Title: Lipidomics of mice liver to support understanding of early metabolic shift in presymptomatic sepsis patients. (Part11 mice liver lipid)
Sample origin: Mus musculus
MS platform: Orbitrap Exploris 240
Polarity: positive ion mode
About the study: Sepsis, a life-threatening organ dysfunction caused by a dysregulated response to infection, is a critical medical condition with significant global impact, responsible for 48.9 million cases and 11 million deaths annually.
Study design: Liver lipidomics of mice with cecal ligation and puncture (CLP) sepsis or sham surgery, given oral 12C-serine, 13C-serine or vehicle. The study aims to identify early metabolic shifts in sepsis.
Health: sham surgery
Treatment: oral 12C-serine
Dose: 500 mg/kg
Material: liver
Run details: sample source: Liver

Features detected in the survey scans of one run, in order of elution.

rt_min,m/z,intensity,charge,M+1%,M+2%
7.81,1173.821,5.7e5,-,-,-
7.81,838.051,5.4e5,-,-,-
7.82,795.572,1.5e6,-,-,-
7.82,1176.826,5.1e5,2,100,-
7.83,816.553,1.7e6,-,-,-
7.83,1151.792,1.3e6,-,-,-
7.83,825.481,5.2e5,-,-,-
7.83,1155.289,4.7e5,-,-,-
7.83,843.575,4.1e5,-,-,-
7.84,778.473,1.6e6,1,47,27
7.84,813.611,1.5e6,-,-,-
7.84,759.999,8.4e5,-,-,-
7.84,742.572,4.4e5,-,-,-
7.84,842.637,4.0e5,-,-,-
7.85,599.505,6.9e5,1,46,-
7.85,1498.085,5.3e5,-,-,-
7.85,1151.286,4.8e5,-,-,-
7.85,1162.777,4.2e5,-,-,-
7.86,856.584,7.1e5,1,64,-
7.86,846.458,5.5e5,-,-,-
7.87,814.613,7.9e5,-,-,-
7.87,824.472,7.5e5,-,-,-
7.87,891.545,6.3e5,-,-,-
7.88,730.540,3.6e5,-,-,-
7.88,857.672,2.8e5,-,-,-
7.89,936.525,4.6e5,-,-,-
7.89,258.098,2.2e5,-,-,-
7.89,512.416,2.0e5,-,-,-
7.91,843.637,2.9e5,-,-,-
7.91,814.574,2.1e5,-,-,-
7.91,941.547,1.9e5,-,-,-
7.92,794.568,1.1e6,-,-,-
7.92,846.599,7.9e5,1,51,-
7.92,942.541,3.0e5,-,-,-
7.93,861.620,2.7e5,-,-,-
7.93,368.425,1.6e5,-,-,-
7.94,344.227,1.8e5,-,-,-
7.95,468.389,1.9e5,-,-,-
7.95,792.551,1.5e5,-,-,-
7.96,283.175,1.9e5,-,-,-
